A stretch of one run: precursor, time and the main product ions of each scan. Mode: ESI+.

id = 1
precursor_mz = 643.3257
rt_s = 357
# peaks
203.0973 = 2622
246.1447 = 434
291.1453 = 408
363.1695 = 2575
364.1731 = 459
374.1867 = 1573
399.1479 = 990
410.1644 = 630
471.2790 = 9999
472.2819 = 2785
473.2845 = 434
507.2567 = 9413
508.2600 = 2536
509.2547 = 2793
510.2569 = 500
543.2339 = 4697
543.3630 = 538
544.2377 = 1420
545.2319 = 2988
546.2359 = 519
579.3390 = 372
643.3259 = 579
END

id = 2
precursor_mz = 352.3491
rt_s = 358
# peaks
88.0448 = 243
102.0625 = 230
270.2662 = 9999
271.2694 = 1795
352.3488 = 2220
END

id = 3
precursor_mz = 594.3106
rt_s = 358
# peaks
81.0380 = 792
95.0554 = 1437
109.0731 = 1120
117.0427 = 1152
123.0900 = 840
135.0553 = 2291
153.1048 = 1961
170.1333 = 1416
193.1761 = 1655
261.2438 = 2074
263.2599 = 959
289.2405 = 4250
290.2449 = 1064
306.2680 = 1084
388.3507 = 1004
390.3301 = 2651
458.3953 = 9999
459.3981 = 3593
476.4078 = 1032
538.3233 = 1066
540.3228 = 982
556.4313 = 951
END

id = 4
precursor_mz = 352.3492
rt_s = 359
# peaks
88.0449 = 239
102.0622 = 253
270.2662 = 9999
271.2697 = 1670
352.3489 = 2252
END

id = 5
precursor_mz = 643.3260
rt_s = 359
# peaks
203.0974 = 2739
246.1449 = 517
291.1439 = 511
334.2983 = 646
363.1701 = 2644
364.1739 = 484
374.1870 = 1597
399.1477 = 890
410.1657 = 686
471.2792 = 9999
472.2826 = 2563
507.2573 = 8427
508.2598 = 2301
509.2549 = 2531
510.2589 = 463
543.2342 = 4775
543.3632 = 431
544.2355 = 1371
545.2317 = 2859
546.2358 = 428
641.4167 = 410
643.3239 = 494
END

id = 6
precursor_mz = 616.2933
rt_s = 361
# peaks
105.0418 = 251
117.0428 = 1139
119.0586 = 339
173.1103 = 282
247.0969 = 330
412.3139 = 2771
413.3174 = 906
413.9712 = 209
414.3216 = 229
455.9820 = 320
475.9922 = 245
477.9857 = 412
498.3891 = 9999
499.3924 = 3012
500.3951 = 411
534.3649 = 223
540.0032 = 857
558.0130 = 335
578.3204 = 227
613.4263 = 219
END

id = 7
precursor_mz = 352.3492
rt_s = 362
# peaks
88.0448 = 242
102.0623 = 219
270.2664 = 9999
271.2698 = 1686
352.3488 = 2280
END

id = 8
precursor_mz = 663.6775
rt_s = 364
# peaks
270.2666 = 1049
273.1106 = 396
283.0958 = 513
295.0968 = 202
311.0915 = 807
312.3156 = 9999
313.1089 = 316
313.3191 = 2285
314.3210 = 230
329.1038 = 4443
330.1095 = 353
339.0886 = 302
352.3493 = 5844
353.3526 = 1499
354.3561 = 235
357.1001 = 3637
358.1037 = 464
371.1156 = 214
389.1273 = 2793
661.4456 = 336
661.5000 = 294
END

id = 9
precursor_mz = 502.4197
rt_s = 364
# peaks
83.0524 = 167
109.0723 = 152
114.1002 = 167
121.0750 = 230
123.0539 = 194
133.0764 = 278
147.0562 = 302
159.0952 = 171
162.0719 = 153
164.0856 = 548
185.1085 = 150
405.2961 = 243
416.3442 = 7143
417.3476 = 2171
418.3472 = 220
468.3778 = 267
471.3458 = 330
499.3337 = 168
500.3356 = 211
500.3892 = 203
500.4733 = 178
502.4202 = 9999
END

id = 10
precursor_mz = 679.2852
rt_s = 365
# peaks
203.0976 = 4497
355.0849 = 778
361.1531 = 943
397.1311 = 2463
408.1487 = 1688
444.1275 = 802
469.2634 = 2844
505.2414 = 9999
506.2449 = 2600
507.2390 = 3374
508.2424 = 867
541.2188 = 7695
542.2230 = 2386
543.2165 = 5014
544.2188 = 1229
545.2159 = 908
577.1955 = 8627
578.2001 = 2512
579.1931 = 7255
580.1945 = 2387
581.1917 = 2644
679.2858 = 742
END

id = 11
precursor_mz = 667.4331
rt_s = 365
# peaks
283.0947 = 1016
283.2529 = 387
295.0992 = 392
301.1083 = 408
311.0914 = 1791
311.2829 = 657
313.1081 = 834
329.1036 = 9999
330.1074 = 1632
339.0873 = 778
357.0990 = 9179
358.1042 = 1992
371.1172 = 500
389.1263 = 6616
390.1305 = 1684
506.3717 = 459
531.2355 = 342
573.2830 = 1026
633.3063 = 1265
634.3083 = 343
665.3353 = 868
665.4250 = 1021
END

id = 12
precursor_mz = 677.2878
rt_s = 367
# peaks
203.0978 = 4118
361.1542 = 928
372.1708 = 561
397.1320 = 2763
408.1493 = 1698
433.1102 = 940
469.2636 = 2362
470.2639 = 654
505.2411 = 9999
506.2449 = 2483
507.2390 = 3010
508.2403 = 616
541.2186 = 8085
542.2212 = 2224
543.2162 = 4438
544.2195 = 915
577.1967 = 7812
578.1995 = 2455
579.1934 = 7377
580.1970 = 1565
581.1909 = 1376
677.2892 = 828
END

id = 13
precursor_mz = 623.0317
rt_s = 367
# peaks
289.9319 = 587
331.9438 = 912
351.9518 = 756
353.9478 = 376
373.9569 = 377
393.9638 = 1870
413.9713 = 1187
415.9669 = 1128
455.9832 = 1583
457.9788 = 538
475.9890 = 1817
477.9853 = 3145
540.0040 = 8610
541.0071 = 1018
544.4312 = 412
558.0140 = 3069
623.0318 = 9999
END

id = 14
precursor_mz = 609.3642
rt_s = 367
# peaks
117.0430 = 477
173.1122 = 205
203.0977 = 1008
248.1608 = 252
293.1608 = 251
365.1846 = 1031
366.1905 = 206
376.2028 = 1078
377.2080 = 273
473.2950 = 9999
474.2986 = 2751
475.2998 = 514
509.2720 = 614
510.2784 = 218
545.3806 = 335
609.3690 = 230
END

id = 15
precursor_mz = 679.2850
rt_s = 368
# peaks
203.0977 = 4101
361.1542 = 1019
372.1700 = 727
397.1327 = 2276
399.1302 = 721
408.1486 = 1545
433.1096 = 859
469.2632 = 2439
505.2414 = 9999
506.2445 = 2739
507.2397 = 3244
508.2426 = 803
541.2191 = 7841
542.2224 = 2212
543.2165 = 4738
544.2191 = 1243
545.2144 = 804
577.1962 = 7504
578.1994 = 2112
579.1933 = 6669
580.1959 = 1993
581.1912 = 2215
END

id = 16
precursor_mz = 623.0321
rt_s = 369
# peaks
269.9244 = 389
289.9317 = 560
331.9441 = 836
351.9525 = 643
393.9636 = 1651
413.9713 = 1261
415.9669 = 1114
455.9836 = 1419
457.9801 = 431
475.9897 = 1746
477.9857 = 3044
540.0042 = 8400
541.0065 = 777
558.0159 = 2569
559.0180 = 357
623.0318 = 9999
END

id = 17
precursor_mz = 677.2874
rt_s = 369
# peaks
203.0978 = 4069
281.1154 = 726
361.1538 = 932
372.1709 = 885
397.1330 = 2301
408.1490 = 1854
433.1104 = 893
469.2638 = 2512
470.2660 = 696
505.2414 = 9999
506.2456 = 2705
507.2396 = 2790
541.2188 = 7587
542.2222 = 2152
543.2166 = 4421
544.2184 = 856
577.1964 = 7260
578.2002 = 2292
579.1937 = 7060
580.1978 = 1562
581.1912 = 1295
677.2870 = 771
END

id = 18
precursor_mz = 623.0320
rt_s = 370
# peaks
289.9313 = 350
331.9450 = 808
351.9515 = 576
353.9481 = 410
393.9645 = 1703
413.9711 = 1039
415.9675 = 1134
455.9833 = 1320
457.9782 = 549
475.9899 = 1558
477.9861 = 2992
478.9839 = 362
540.0049 = 7870
541.0066 = 923
558.0154 = 2666
623.0318 = 9999
END

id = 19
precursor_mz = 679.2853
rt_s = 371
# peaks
203.0972 = 4775
281.1158 = 792
361.1533 = 1063
397.1327 = 2524
399.1289 = 745
408.1494 = 2048
433.1104 = 876
469.2631 = 2824
470.2660 = 745
505.2415 = 9999
506.2452 = 2942
507.2393 = 3249
508.2416 = 911
541.2186 = 7890
542.2214 = 2248
543.2169 = 4777
544.2195 = 1312
577.1961 = 7289
578.1990 = 1992
579.1942 = 6342
580.1963 = 1759
581.1918 = 1971
END

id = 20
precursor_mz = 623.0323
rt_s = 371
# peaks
289.9315 = 487
331.9443 = 938
351.9507 = 624
353.9473 = 387
373.9578 = 363
393.9640 = 1848
413.9714 = 1157
415.9657 = 1160
455.9837 = 1489
457.9804 = 506
475.9904 = 1931
477.9859 = 3148
478.9860 = 393
540.0035 = 8030
541.0085 = 1046
558.0145 = 2511
623.0311 = 9999
END

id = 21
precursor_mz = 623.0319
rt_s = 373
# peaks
287.9366 = 396
289.9315 = 640
290.9168 = 365
329.9480 = 355
331.9447 = 1068
351.9509 = 841
353.9464 = 393
373.9569 = 352
393.9641 = 2028
395.9597 = 348
413.9701 = 1095
415.9671 = 1253
455.9828 = 1574
457.9781 = 660
475.9903 = 1994
477.9853 = 3296
478.9853 = 396
540.0044 = 8547
541.0068 = 950
558.0148 = 2836
559.0186 = 348
623.0315 = 9999
END

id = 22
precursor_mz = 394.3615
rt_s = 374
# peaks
81.0383 = 315
90.0606 = 562
91.0231 = 288
95.0555 = 293
97.0714 = 427
105.0412 = 331
107.0571 = 501
109.0734 = 454
110.0324 = 1011
111.0166 = 1459
117.0427 = 375
121.0753 = 325
124.0499 = 1366
135.0926 = 461
167.0859 = 423
180.1180 = 683
209.1356 = 283
306.2676 = 1116
320.2850 = 460
348.3536 = 707
376.3512 = 587
394.3613 = 9999
END

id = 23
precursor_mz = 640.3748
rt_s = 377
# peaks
205.0891 = 246
291.1692 = 762
430.3261 = 459
472.3725 = 2619
473.3768 = 833
500.4045 = 224
516.3998 = 978
517.4019 = 318
558.4480 = 9999
559.4509 = 3654
560.4551 = 716
637.3299 = 276
END

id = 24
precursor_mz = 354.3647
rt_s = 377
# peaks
88.0444 = 184
102.0620 = 150
116.0793 = 77
144.1146 = 84
158.1316 = 200
172.1480 = 112
270.2645 = 131
284.2833 = 3742
285.2861 = 686
286.2898 = 113
354.3644 = 9999
END

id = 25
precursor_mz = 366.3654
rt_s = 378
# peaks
88.0450 = 250
102.0625 = 221
165.9567 = 211
199.9475 = 657
284.2829 = 9999
285.2865 = 1826
366.3654 = 2536
END

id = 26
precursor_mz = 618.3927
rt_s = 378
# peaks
135.0560 = 2334
153.1043 = 1518
170.1331 = 1218
193.1765 = 1703
261.2440 = 2019
263.2602 = 922
289.2410 = 3767
290.2440 = 925
390.3311 = 2367
393.9638 = 2047
413.9715 = 1197
415.9663 = 1374
455.9827 = 1979
458.3946 = 8886
459.3976 = 2824
475.9887 = 1832
476.4049 = 2452
477.9859 = 3711
538.3215 = 1289
540.0037 = 9999
540.3230 = 1185
558.0137 = 3374
END

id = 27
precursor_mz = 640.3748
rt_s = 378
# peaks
205.0893 = 204
291.1690 = 846
430.3248 = 507
472.3719 = 2605
473.3755 = 752
516.3996 = 1018
517.4037 = 406
558.4476 = 9999
559.4511 = 3691
560.4543 = 718
END

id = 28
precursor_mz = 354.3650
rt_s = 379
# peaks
88.0466 = 163
88.0795 = 92
102.0628 = 186
116.0801 = 97
158.1313 = 97
172.1480 = 74
270.2675 = 171
284.2829 = 3547
285.2863 = 660
352.2031 = 77
352.3491 = 90
354.3646 = 9999
END

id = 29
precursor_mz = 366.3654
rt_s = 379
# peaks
88.0447 = 276
102.0622 = 296
284.2828 = 9999
285.2863 = 1837
366.3652 = 1813
END

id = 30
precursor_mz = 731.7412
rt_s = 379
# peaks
284.2828 = 1033
285.2863 = 216
366.3654 = 9999
367.3688 = 2749
368.3720 = 353
END

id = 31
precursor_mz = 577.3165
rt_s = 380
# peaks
435.2486 = 231
447.2118 = 209
461.2313 = 123
507.2737 = 619
508.2760 = 235
517.2549 = 130
532.2431 = 298
533.2515 = 389
534.2612 = 348
535.2692 = 6132
536.2723 = 2473
537.2758 = 467
549.3202 = 262
550.3253 = 123
575.3008 = 642
577.3162 = 9999
END

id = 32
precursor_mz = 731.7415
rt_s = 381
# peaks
284.2830 = 1130
285.2864 = 205
366.3654 = 9999
367.3686 = 2807
368.3718 = 342
END

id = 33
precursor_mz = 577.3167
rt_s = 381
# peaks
435.2488 = 283
447.2134 = 203
461.2291 = 158
506.2313 = 137
507.2723 = 693
508.2764 = 232
517.2565 = 153
532.2433 = 145
533.2495 = 134
534.2607 = 296
535.2684 = 6240
536.2712 = 2423
537.2748 = 454
549.3210 = 274
575.2990 = 215
577.3160 = 9999
END

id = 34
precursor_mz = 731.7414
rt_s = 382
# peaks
284.2831 = 1346
285.2868 = 266
366.3659 = 9999
367.3690 = 3259
368.3722 = 370
END

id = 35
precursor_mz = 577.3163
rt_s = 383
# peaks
435.2494 = 237
447.2143 = 203
461.2290 = 145
507.2729 = 605
508.2780 = 209
517.2581 = 143
534.2604 = 240
535.2686 = 6039
536.2719 = 2235
537.2742 = 433
549.3216 = 267
577.3165 = 9999
END

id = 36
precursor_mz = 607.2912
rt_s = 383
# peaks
452.2185 = 231
491.2062 = 213
492.2131 = 301
493.2528 = 236
503.2416 = 9999
504.2451 = 3703
505.2471 = 626
521.2521 = 1612
522.2559 = 613
537.2502 = 330
563.3024 = 1052
564.3028 = 437
565.2429 = 3769
566.2474 = 1622
567.2510 = 263
575.2987 = 341
605.4529 = 387
607.2921 = 5380
END

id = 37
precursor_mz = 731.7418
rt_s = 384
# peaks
284.2829 = 1208
285.2864 = 224
366.3656 = 9999
367.3690 = 2741
368.3719 = 326
END

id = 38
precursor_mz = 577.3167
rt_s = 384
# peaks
435.2505 = 257
447.2139 = 213
461.2299 = 161
506.2300 = 133
507.2724 = 687
508.2774 = 261
517.2565 = 149
534.2601 = 262
535.2686 = 6625
536.2720 = 2546
537.2752 = 531
549.3218 = 245
577.3163 = 9999
END

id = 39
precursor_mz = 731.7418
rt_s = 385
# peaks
284.2833 = 1288
285.2867 = 248
366.3658 = 9999
367.3691 = 2851
368.3720 = 345
END

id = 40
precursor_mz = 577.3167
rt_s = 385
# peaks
435.2486 = 250
447.2148 = 204
461.2318 = 152
506.2285 = 140
507.2728 = 568
508.2758 = 247
517.2596 = 123
534.2607 = 230
535.2689 = 6127
536.2719 = 2376
537.2750 = 486
549.3212 = 282
577.3163 = 9999
END

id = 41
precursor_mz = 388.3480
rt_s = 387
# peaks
83.0517 = 470
93.0372 = 788
95.0563 = 695
107.0590 = 688
123.0903 = 609
125.0696 = 556
148.9996 = 2013
156.1118 = 437
163.1258 = 1297
225.0280 = 530
268.2885 = 470
275.2613 = 497
308.2850 = 695
310.2993 = 649
372.2651 = 1059
386.2549 = 1251
386.2903 = 795
388.3494 = 9999
END

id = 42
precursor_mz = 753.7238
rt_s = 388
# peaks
100.0841 = 517
117.0439 = 1402
119.0576 = 573
121.0735 = 567
147.0913 = 448
173.1107 = 632
195.0985 = 495
284.2841 = 1252
366.3664 = 9999
367.3683 = 1368
388.3479 = 7699
389.3521 = 1687
390.3480 = 467
392.3815 = 9721
393.3856 = 1124
447.2534 = 454
472.2860 = 698
473.2912 = 520
750.5067 = 1659
750.6136 = 507
751.3560 = 1280
751.4779 = 2035
END

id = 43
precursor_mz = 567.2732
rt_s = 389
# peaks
72.0107 = 3000
83.0533 = 591
95.0552 = 818
106.0034 = 4616
119.0577 = 660
121.0745 = 608
133.0401 = 958
133.0773 = 725
135.0911 = 615
147.0930 = 713
149.1090 = 715
161.1102 = 679
163.1266 = 593
245.2114 = 2163
263.2238 = 2076
264.2275 = 646
308.2812 = 780
400.2816 = 9999
401.2844 = 2302
402.2802 = 580
564.4080 = 743
565.4160 = 585
END

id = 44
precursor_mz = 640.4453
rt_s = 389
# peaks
173.1333 = 249
223.0483 = 622
225.0261 = 183
237.0636 = 1738
238.0659 = 344
283.2499 = 343
284.9976 = 453
297.0700 = 340
299.0500 = 884
355.0610 = 3171
356.0628 = 959
357.0610 = 334
359.0185 = 632
360.0167 = 195
371.0926 = 778
372.0948 = 246
429.0838 = 457
501.3251 = 732
526.4191 = 810
637.4318 = 485
638.4354 = 379
640.4444 = 9999
END

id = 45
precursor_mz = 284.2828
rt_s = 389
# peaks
134.0736 = 1139
240.2556 = 981
284.2840 = 9999
END

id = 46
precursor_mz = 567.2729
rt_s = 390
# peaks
72.0107 = 3142
95.0565 = 820
97.0718 = 531
106.0035 = 5112
109.0735 = 668
119.0591 = 515
121.0736 = 478
123.0910 = 634
133.0404 = 616
133.0756 = 854
135.0926 = 470
147.0933 = 662
149.1081 = 619
161.1102 = 846
189.1461 = 463
245.2126 = 2558
263.2233 = 2290
308.2842 = 771
400.2812 = 9999
401.2831 = 2712
402.2793 = 662
564.3978 = 471
END

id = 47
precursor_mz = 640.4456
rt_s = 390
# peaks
173.1334 = 251
223.0473 = 679
225.0257 = 234
237.0642 = 2103
238.0649 = 285
281.0390 = 375
283.2497 = 301
284.9976 = 691
297.0725 = 301
299.0520 = 1175
300.0508 = 308
355.0616 = 3459
356.0621 = 1021
357.0595 = 314
359.0195 = 634
371.0934 = 1000
429.0844 = 405
501.3246 = 637
502.3296 = 345
526.4206 = 559
637.4213 = 342
640.4449 = 9999
END

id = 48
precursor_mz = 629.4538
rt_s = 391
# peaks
115.0845 = 2768
117.0439 = 1156
117.0644 = 898
133.0746 = 861
173.1130 = 1567
173.1329 = 5712
174.1364 = 633
175.1123 = 702
185.1144 = 684
223.0466 = 868
231.1814 = 1111
233.1608 = 520
299.0518 = 820
308.2836 = 1173
355.0628 = 1827
371.0949 = 539
429.2748 = 773
485.3404 = 925
626.4294 = 1783
627.2841 = 598
627.4392 = 9999
629.4565 = 2693
END

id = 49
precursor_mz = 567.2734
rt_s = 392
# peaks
72.0110 = 2707
106.0037 = 5371
107.0581 = 512
109.0725 = 514
121.0747 = 493
123.0906 = 657
133.0760 = 561
147.0930 = 604
149.1082 = 669
161.1120 = 659
173.1136 = 584
179.1606 = 635
203.1255 = 614
245.2122 = 2373
263.2236 = 2759
264.2259 = 581
308.2845 = 1125
400.2822 = 9999
401.2843 = 2617
402.2812 = 688
564.4050 = 468
564.6082 = 514
END

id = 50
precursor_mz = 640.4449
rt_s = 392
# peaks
173.1336 = 244
223.0472 = 820
225.0269 = 264
237.0647 = 2413
238.0644 = 336
239.0792 = 276
266.9849 = 247
281.0388 = 280
284.9971 = 781
297.0712 = 424
299.0509 = 1510
300.0513 = 302
355.0618 = 4843
356.0623 = 1047
357.0606 = 547
359.0205 = 789
371.0933 = 1133
372.0946 = 308
429.0827 = 497
501.3269 = 572
526.4209 = 374
640.4448 = 9999
END

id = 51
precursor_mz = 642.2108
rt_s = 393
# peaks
223.0475 = 1472
225.0274 = 975
237.0643 = 5229
238.0653 = 1015
239.0645 = 538
266.9858 = 728
281.0389 = 974
284.9980 = 2306
285.9980 = 504
297.0718 = 466
299.0506 = 2917
300.0518 = 729
341.0080 = 533
355.0617 = 5956
356.0618 = 2291
357.0598 = 1300
359.0198 = 1649
371.0938 = 1028
429.0820 = 590
526.4200 = 508
639.4400 = 524
640.4449 = 9999
END

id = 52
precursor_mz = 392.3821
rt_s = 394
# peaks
83.0539 = 696
95.0556 = 398
97.0710 = 801
100.0469 = 565
109.0733 = 341
111.0530 = 402
111.0887 = 347
114.0642 = 566
121.0752 = 481
123.0901 = 424
125.0703 = 313
135.0917 = 668
148.9989 = 458
149.1101 = 460
163.1272 = 318
177.1433 = 309
205.9904 = 503
293.2708 = 401
310.3000 = 912
312.3152 = 9999
313.3195 = 1374
392.3817 = 9403
END

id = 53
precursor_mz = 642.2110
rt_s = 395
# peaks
73.0131 = 538
167.0345 = 442
223.0474 = 1206
225.0272 = 1086
237.0639 = 5063
238.0651 = 1080
266.9852 = 685
281.0390 = 950
284.9971 = 2012
285.9987 = 569
299.0506 = 2925
300.0515 = 771
341.0103 = 597
355.0614 = 6445
356.0624 = 2180
357.0605 = 1201
359.0203 = 1449
360.0210 = 473
371.0946 = 1139
429.0830 = 529
639.4375 = 673
640.4446 = 9999
END

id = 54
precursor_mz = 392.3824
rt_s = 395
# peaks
81.0388 = 366
83.0533 = 879
95.0548 = 529
97.0347 = 363
97.0712 = 523
100.0462 = 550
107.0580 = 362
109.0732 = 475
111.0547 = 328
111.0885 = 350
134.0718 = 1852
135.0922 = 644
149.0005 = 421
149.1098 = 446
153.1053 = 411
275.2626 = 323
293.2732 = 584
310.3013 = 1207
312.3152 = 9687
313.3187 = 1628
323.2494 = 376
392.3817 = 9999
END

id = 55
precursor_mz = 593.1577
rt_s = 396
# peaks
73.0137 = 1618
117.0430 = 1799
149.0215 = 1788
167.0349 = 1854
221.0685 = 1407
239.0804 = 4040
240.0820 = 1064
266.9858 = 1925
281.0381 = 1412
284.9976 = 7392
285.9987 = 2303
286.9964 = 1340
299.0506 = 4855
300.0507 = 1059
344.9673 = 873
355.0612 = 9999
356.0617 = 3486
357.0598 = 2286
387.2062 = 1089
418.9884 = 1755
591.4031 = 1432
591.4577 = 934
END

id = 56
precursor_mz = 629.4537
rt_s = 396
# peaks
95.0543 = 1016
115.0839 = 4008
117.0428 = 1816
117.0635 = 2153
173.1119 = 2129
173.1332 = 8715
185.1142 = 1806
191.1246 = 1011
231.1791 = 2402
273.2097 = 957
308.2849 = 1557
326.2945 = 1020
355.0595 = 1543
369.2525 = 1255
371.2343 = 1387
377.2575 = 1221
485.3397 = 1118
601.4318 = 1260
626.4254 = 2871
627.3657 = 1099
627.4398 = 9999
629.4540 = 7397
END

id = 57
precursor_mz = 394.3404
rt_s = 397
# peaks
134.0715 = 1348
135.0748 = 113
312.3159 = 511
313.3195 = 85
322.2432 = 230
323.2497 = 333
324.2522 = 54
392.3257 = 55
392.3835 = 203
394.3401 = 9999
END

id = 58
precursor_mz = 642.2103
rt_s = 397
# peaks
73.0134 = 518
223.0469 = 1686
225.0275 = 964
237.0645 = 5341
238.0657 = 1297
266.9863 = 810
281.0389 = 1039
284.9977 = 2951
285.9984 = 782
299.0508 = 3574
300.0519 = 926
301.0487 = 499
341.0090 = 589
355.0614 = 6894
356.0624 = 2450
357.0598 = 1510
359.0215 = 1820
371.0936 = 1194
372.0944 = 553
429.0845 = 630
639.4399 = 1756
640.4451 = 9999
END

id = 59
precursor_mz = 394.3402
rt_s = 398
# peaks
134.0716 = 1516
135.0750 = 161
312.3156 = 182
322.2436 = 219
323.2506 = 328
324.2534 = 81
394.3404 = 9999
END

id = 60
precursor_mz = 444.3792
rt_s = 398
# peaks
107.0204 = 1872
112.0847 = 931
256.2499 = 9999
257.2525 = 1794
338.3327 = 8485
339.3354 = 2308
340.3365 = 325
444.3789 = 870
END

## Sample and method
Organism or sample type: Moorena bouillonii
Acquired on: impact HD
Study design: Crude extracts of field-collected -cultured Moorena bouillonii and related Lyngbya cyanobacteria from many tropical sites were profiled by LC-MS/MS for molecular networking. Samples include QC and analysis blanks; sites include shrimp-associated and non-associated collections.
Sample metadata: extract: dichloromethane-methanol (2:1); setting: Guam; material: cyanobacterial biomass; shrimp association: nonshrimp; latitude and longitude as deposited: 13.44 N, 144.64 E
Title: Moorena bouillonii extracts
